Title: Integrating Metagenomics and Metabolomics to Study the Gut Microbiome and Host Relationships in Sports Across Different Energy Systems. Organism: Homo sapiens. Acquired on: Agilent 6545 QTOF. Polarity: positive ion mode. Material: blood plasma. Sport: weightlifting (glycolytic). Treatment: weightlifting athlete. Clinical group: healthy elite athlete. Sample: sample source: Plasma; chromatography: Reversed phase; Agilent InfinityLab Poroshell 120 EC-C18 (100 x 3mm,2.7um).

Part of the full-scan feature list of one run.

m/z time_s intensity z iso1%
868.515 1033 2.5e3 - -
616.463 1033 2.2e3 - -
850.664 1033 1.8e3 - -
948.467 1034 6.3e3 - -
886.525 1034 3.7e3 1 64
591.431 1034 3.0e3 - -
740.554 1034 2.7e3 - -
863.790 1034 2.3e3 - -
537.537 1035 6.5e3 1 41
305.304 1035 5.6e3 - -
798.631 1035 4.9e3 - -
691.567 1035 4.9e3 - -
1074.307 1035 3.7e3 - -
861.511 1035 3.0e3 - -
445.370 1035 2.6e3 - -
942.680 1035 2.3e3 - -
866.502 1035 1.9e3 - -
792.671 1035 1.9e3 - -
1072.308 1036 3.4e3 - -
1055.298 1036 3.4e3 - -
910.518 1036 3.2e3 - -
445.367 1036 3.0e3 - -
1057.297 1036 2.3e3 - -
559.516 1036 2.2e3 - -
825.483 1036 2.1e3 - -
391.356 1036 2.1e3 - -
543.432 1036 1.8e3 - -
897.455 1037 3.8e3 1 75
800.657 1037 2.6e3 - -
823.513 1037 2.1e3 - -
563.503 1037 1.9e3 - -
451.376 1038 4.0e3 - -
748.530 1038 3.9e3 - -
862.787 1038 3.7e3 - -
573.450 1038 3.2e3 - -
600.468 1038 2.5e3 - -
774.656 1038 2.1e3 - -
741.643 1038 2.1e3 - -
135.117 1038 2.0e3 - -
1025.254 1038 2.0e3 - -
929.481 1038 1.8e3 - -
903.465 1038 1.6e3 - -
981.278 1038 1.6e3 - -
888.803 1039 7.5e3 - -
798.614 1039 5.4e3 - -
848.771 1039 4.4e3 1 70
1037.281 1039 4.3e3 - -
454.374 1039 3.2e3 - -
900.803 1039 3.2e3 - -
263.237 1039 2.5e3 - -
890.807 1039 2.1e3 - -
107.086 1039 2.0e3 - -
721.558 1039 2.0e3 - -
860.506 1040 5.9e3 - -
850.785 1040 3.3e3 - -
779.570 1040 2.2e3 - -
571.432 1040 2.1e3 - -
930.492 1040 2.1e3 - -
1058.296 1040 1.8e3 2 113
593.476 1041 7.5e3 - -
121.040 1041 7.0e3 - -
986.256 1041 6.3e3 - -
773.623 1041 5.4e3 - -
1073.309 1041 3.6e3 - -
71.086 1041 3.3e3 - -
445.121 1041 3.1e3 - -
728.524 1041 2.8e3 - -
533.449 1041 2.4e3 - -
546.423 1041 2.3e3 - -
796.707 1041 2.1e3 - -
779.590 1041 2.1e3 - -
828.601 1041 2.1e3 - -
549.451 1041 2.0e3 - -
552.475 1041 2.0e3 - -
1059.798 1041 1.8e3 - -
656.529 1041 1.7e3 - -
809.738 1041 1.7e3 - -
93.034 1042 6.1e3 - -
299.351 1042 5.9e3 - -
855.577 1042 4.8e3 - -
924.283 1042 3.9e3 1 83
121.064 1042 3.7e3 - -
569.476 1042 3.2e3 - -
854.656 1042 2.8e3 - -
699.597 1042 2.5e3 - -
790.691 1042 1.8e3 - -
435.347 1042 6.2e3 - -
405.374 1042 4.5e3 - -
876.801 1042 3.0e3 1 62
601.479 1042 2.9e3 - -
874.787 1042 2.9e3 - -
664.625 1042 2.8e3 - -
631.481 1042 2.0e3 - -
767.659 1042 2.0e3 - -
836.771 1042 1.9e3 - -
820.739 1042 1.7e3 - -
949.470 1043 4.3e3 1 80
1036.780 1043 4.0e3 - -
561.488 1043 3.9e3 - -
740.641 1043 3.5e3 - -
